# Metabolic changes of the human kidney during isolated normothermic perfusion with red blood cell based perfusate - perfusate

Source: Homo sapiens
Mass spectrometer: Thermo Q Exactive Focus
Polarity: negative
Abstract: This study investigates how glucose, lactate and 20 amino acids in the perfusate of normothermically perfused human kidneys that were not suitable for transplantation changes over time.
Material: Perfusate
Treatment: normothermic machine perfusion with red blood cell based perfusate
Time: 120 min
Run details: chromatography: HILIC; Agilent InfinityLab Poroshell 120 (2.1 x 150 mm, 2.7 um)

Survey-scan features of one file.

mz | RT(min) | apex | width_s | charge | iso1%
87.009 | 11.07 | 1.0e6 | 54 | 1 | 4
313.052 | 11.07 | 9.6e6 | 8 | 1 | 20
156.022 | 11.08 | 3.0e6 | 8 | 2 | 14
391.008 | 11.08 | 1.3e6 | 18 | - | -
133.050 | 11.08 | 5.1e5 | 141 | - | -
157.021 | 11.08 | 4.1e5 | 7 | 2 | 13
96.960 | 11.10 | 3.7e6 | 11 | - | -
215.067 | 11.11 | 1.1e6 | 11 | 1 | 9
117.019 | 11.12 | 5.6e5 | 14 | 1 | 5
384.045 | 11.12 | 2.7e5 | 11 | - | -
426.997 | 11.16 | 4.3e5 | 10 | 1 | 11
464.991 | 11.16 | 4.1e5 | 16 | - | -
172.900 | 11.18 | 1.3e6 | 19 | - | -
466.989 | 11.18 | 3.9e5 | 18 | - | -
112.985 | 11.19 | 4.8e5 | 196 | - | -
174.898 | 11.20 | 1.2e6 | 19 | - | -
128.951 | 11.20 | 4.5e5 | 19 | - | -
291.083 | 11.21 | 3.7e7 | 16 | 1 | 11
164.513 | 11.21 | 2.0e6 | 13 | - | -
351.011 | 11.21 | 4.9e5 | 12 | 1 | 15
166.007 | 11.21 | 3.8e5 | 12 | - | -
659.066 | 11.21 | 3.3e5 | 9 | 1 | 27
329.030 | 11.21 | 4.1e7 | 13 | 1 | 11
333.022 | 11.21 | 7.8e5 | 13 | 1 | 11
616.115 | 11.21 | 4.9e5 | 13 | 1 | 26
329.531 | 11.21 | 3.8e5 | 9 | - | -
307.554 | 11.21 | 2.9e5 | 13 | - | -
164.011 | 11.24 | 1.8e7 | 13 | 1 | 2
145.050 | 11.25 | 5.3e5 | 11 | - | -
387.997 | 11.36 | 5.9e5 | 11 | - | -
288.072 | 11.38 | 1.7e7 | 12 | 1 | 12
563.182 | 11.38 | 5.0e6 | 11 | 1 | 22
503.161 | 11.38 | 2.4e6 | 9 | 1 | 20
347.101 | 11.38 | 1.5e6 | 76 | 1 | 9
270.061 | 11.38 | 3.8e5 | 11 | 1 | 12
154.062 | 11.39 | 2.8e5 | 26 | - | -
177.040 | 11.41 | 3.2e5 | 34 | - | -
196.976 | 11.48 | 2.7e5 | 11 | - | -
289.104 | 11.50 | 4.0e6 | 10 | 1 | 11
389.060 | 11.50 | 4.9e5 | 8 | - | -
78.959 | 11.53 | 6.6e5 | 6 | - | -
94.980 | 11.54 | 1.5e6 | 70 | - | -
286.078 | 11.55 | 4.2e6 | 67 | 1 | 7
366.044 | 11.55 | 9.8e5 | 9 | 1 | 10
166.983 | 11.55 | 7.6e5 | 123 | - | -
455.081 | 11.55 | 4.3e5 | 9 | 1 | 16
387.080 | 11.55 | 3.1e5 | 8 | - | -
194.905 | 11.55 | 1.1e6 | 7 | - | -
174.947 | 11.55 | 7.0e5 | 7 | - | -
274.872 | 11.55 | 2.9e5 | 5 | - | -
175.061 | 11.56 | 6.4e5 | 16 | 1 | 7
194.946 | 11.57 | 9.3e5 | 7 | - | -
196.894 | 11.57 | 2.3e6 | 6 | - | -
96.969 | 11.58 | 1.0e7 | 13 | 1 | 0
180.900 | 11.58 | 9.3e5 | 6 | - | -
227.005 | 11.58 | 4.0e5 | 117 | - | -
78.959 | 11.58 | 8.0e5 | 4 | - | -
235.973 | 11.62 | 3.1e5 | 6 | - | -
272.924 | 11.64 | 9.3e5 | 27 | - | -
175.016 | 11.65 | 8.6e5 | 2 | - | -
272.933 | 11.67 | 4.4e6 | 10 | - | -
465.068 | 11.67 | 4.1e5 | 7 | - | -
448.897 | 11.67 | 1.9e6 | 11 | - | -
133.014 | 11.68 | 2.7e5 | 16 | - | -
533.067 | 11.68 | 2.0e6 | 14 | 1 | 14
291.895 | 11.68 | 8.0e5 | 20 | - | -
78.956 | 11.68 | 2.9e5 | 3 | - | -
78.958 | 11.69 | 1.8e6 | 3 | - | -
291.083 | 11.69 | 7.8e5 | 15 | - | -
175.021 | 11.69 | 1.0e6 | 3 | - | -
94.980 | 11.69 | 3.7e5 | 1 | - | -
88.988 | 11.70 | 2.4e6 | 12 | - | -
203.415 | 11.70 | 1.1e6 | 12 | - | -
80.974 | 11.70 | 1.9e6 | 7 | - | -
464.036 | 11.70 | 6.4e5 | 22 | - | -
185.941 | 11.70 | 5.7e5 | 13 | - | -
175.005 | 11.70 | 4.0e5 | 7 | - | -
156.892 | 11.70 | 3.6e5 | 12 | - | -
801.814 | 11.71 | 2.8e5 | 9 | - | -
175.016 | 11.71 | 1.9e6 | 6 | - | -
290.897 | 11.71 | 1.2e6 | 20 | - | -
80.974 | 11.72 | 2.1e6 | 2 | - | -
202.916 | 11.72 | 7.4e5 | 13 | - | -
819.370 | 11.72 | 6.5e5 | 13 | - | -
408.834 | 11.72 | 4.4e5 | 14 | - | -
350.749 | 11.72 | 3.7e5 | 6 | - | -
191.019 | 11.72 | 6.0e6 | 18 | 1 | 8
138.935 | 11.72 | 4.5e5 | 15 | - | -
406.840 | 11.74 | 1.1e6 | 15 | - | -
174.956 | 11.74 | 9.2e8 | 19 | - | -
156.946 | 11.74 | 1.4e8 | 19 | - | -
526.884 | 11.74 | 4.3e7 | 14 | 1 | 4
78.958 | 11.74 | 2.3e6 | 5 | - | -
432.903 | 11.74 | 5.3e5 | 11 | - | -
966.784 | 11.74 | 4.6e5 | 8 | - | -
887.319 | 11.74 | 4.2e5 | 10 | - | -
583.801 | 11.74 | 4.1e5 | 14 | - | -
466.862 | 11.74 | 3.6e5 | 3 | - | -
350.920 | 11.75 | 3.1e8 | 16 | 1 | 3
176.960 | 11.75 | 1.1e7 | 19 | - | -
702.845 | 11.75 | 6.6e6 | 11 | 1 | 8
790.826 | 11.75 | 1.9e6 | 10 | - | -
158.950 | 11.75 | 1.4e6 | 17 | - | -
407.837 | 11.75 | 9.9e5 | 14 | - | -
907.349 | 11.75 | 5.1e5 | 12 | - | -
791.327 | 11.75 | 3.4e5 | 5 | - | -
713.835 | 11.75 | 2.7e5 | 7 | - | -
878.805 | 11.75 | 1.8e6 | 10 | 1 | 14
372.902 | 11.75 | 1.5e6 | 25 | - | -
583.974 | 11.75 | 8.4e5 | 19 | 1 | 22
731.390 | 11.75 | 5.5e5 | 12 | - | -
372.889 | 11.75 | 4.2e5 | 11 | - | -
203.914 | 11.75 | 3.7e5 | 12 | - | -
426.020 | 11.75 | 3.4e5 | 15 | - | -
80.974 | 11.76 | 2.1e6 | 2 | - | -
582.803 | 11.76 | 3.9e5 | 13 | - | -
76.979 | 11.76 | 2.9e5 | 4 | - | -
358.905 | 11.77 | 6.0e5 | 16 | - | -
78.958 | 11.77 | 2.3e6 | 5 | - | -
799.338 | 11.77 | 4.4e5 | 5 | - | -
703.347 | 11.77 | 3.5e5 | 5 | - | -
175.959 | 11.78 | 1.1e7 | 19 | - | -
80.974 | 11.78 | 2.2e6 | 8 | - | -
256.947 | 11.78 | 5.7e5 | 13 | - | -
156.998 | 11.78 | 4.2e5 | 19 | - | -
256.938 | 11.79 | 1.1e6 | 13 | - | -
726.791 | 11.79 | 6.4e5 | 16 | - | -
374.866 | 11.79 | 4.0e5 | 18 | - | -
156.894 | 11.79 | 3.4e5 | 12 | - | -
638.005 | 11.79 | 1.4e6 | 19 | - | -
460.860 | 11.79 | 4.3e5 | 9 | - | -
975.296 | 11.79 | 3.4e5 | 6 | - | -
157.949 | 11.80 | 1.6e6 | 16 | - | -
548.866 | 11.80 | 7.6e5 | 19 | - | -
550.829 | 11.80 | 5.7e5 | 14 | - | -
371.014 | 11.80 | 3.8e5 | 13 | - | -
643.409 | 11.80 | 3.5e5 | 12 | - | -
759.934 | 11.80 | 3.3e5 | 15 | - | -
174.893 | 11.80 | 2.0e6 | 4 | - | -
351.093 | 11.80 | 4.8e5 | 11 | - | -
372.879 | 11.80 | 4.7e5 | 12 | - | -
174.907 | 11.80 | 4.5e5 | 10 | - | -
175.006 | 11.80 | 4.4e5 | 11 | - | -
450.875 | 11.80 | 3.5e5 | 9 | - | -
272.887 | 11.80 | 2.8e5 | 27 | - | -
554.844 | 11.80 | 2.7e5 | 10 | - | -
174.895 | 11.81 | 2.2e6 | 13 | - | -
614.865 | 11.81 | 9.9e5 | 11 | - | -
252.933 | 11.81 | 8.0e5 | 19 | - | -
78.958 | 11.81 | 2.3e6 | 6 | - | -
200.953 | 11.81 | 7.6e5 | 19 | - | -
292.892 | 11.81 | 4.1e5 | 20 | - | -
463.044 | 11.82 | 5.9e5 | 25 | - | -
174.897 | 11.82 | 1.2e6 | 5 | - | -
76.979 | 11.82 | 2.7e5 | 10 | - | -
350.749 | 11.83 | 4.2e5 | 6 | - | -
462.042 | 11.84 | 3.6e6 | 26 | - | -
392.876 | 11.84 | 2.8e6 | 23 | - | -
444.031 | 11.84 | 1.5e6 | 19 | 1 | 19
403.832 | 11.84 | 2.9e5 | 11 | - | -
284.896 | 11.85 | 4.7e5 | 9 | - | -
350.739 | 11.85 | 3.1e5 | 5 | - | -
275.881 | 11.85 | 5.5e5 | 28 | - | -
234.923 | 11.86 | 1.7e6 | 21 | - | -
274.881 | 11.87 | 5.0e6 | 34 | - | -
78.958 | 11.87 | 1.7e6 | 13 | - | -
195.935 | 11.88 | 3.1e5 | 6 | - | -
320.062 | 11.88 | 3.0e5 | 9 | - | -
78.958 | 11.89 | 1.2e6 | 12 | - | -
175.020 | 11.91 | 1.2e6 | 1 | - | -
332.910 | 11.92 | 3.3e5 | 19 | - | -
175.022 | 11.95 | 3.0e5 | 1 | - | -
120.038 | 11.97 | 7.8e5 | 1 | - | -
174.896 | 12.02 | 9.0e5 | 8 | - | -
78.958 | 12.07 | 8.7e5 | 7 | - | -
120.038 | 12.08 | 8.5e5 | 35 | - | -
305.875 | 12.09 | 4.2e5 | 18 | - | -
175.020 | 12.11 | 5.7e5 | 2 | - | -
80.974 | 12.12 | 6.8e5 | 15 | - | -
564.840 | 12.14 | 1.5e6 | 16 | - | -
78.958 | 12.14 | 7.3e5 | 7 | - | -
174.893 | 12.14 | 6.4e5 | 2 | - | -
174.894 | 12.16 | 6.4e5 | 6 | - | -
212.912 | 12.18 | 1.6e7 | 18 | - | -
388.876 | 12.18 | 6.0e6 | 16 | - | -
239.016 | 12.18 | 7.5e5 | 14 | 1 | 8
390.873 | 12.18 | 4.0e5 | 15 | - | -
78.958 | 12.19 | 7.1e5 | 2 | - | -
115.007 | 12.20 | 2.8e5 | 19 | - | -
272.933 | 12.23 | 3.3e6 | 18 | - | -
214.910 | 12.23 | 1.2e6 | 18 | - | -
308.900 | 12.23 | 9.1e5 | 16 | - | -
602.795 | 12.23 | 3.4e5 | 14 | - | -
175.017 | 12.23 | 5.5e5 | 4 | - | -
444.076 | 12.23 | 4.2e5 | 15 | - | -
426.832 | 12.24 | 1.2e6 | 13 | - | -
312.887 | 12.24 | 2.9e5 | 13 | - | -
310.889 | 12.24 | 2.3e6 | 13 | - | -
175.020 | 12.25 | 4.6e5 | 6 | - | -
499.998 | 12.25 | 3.2e5 | 16 | - | -
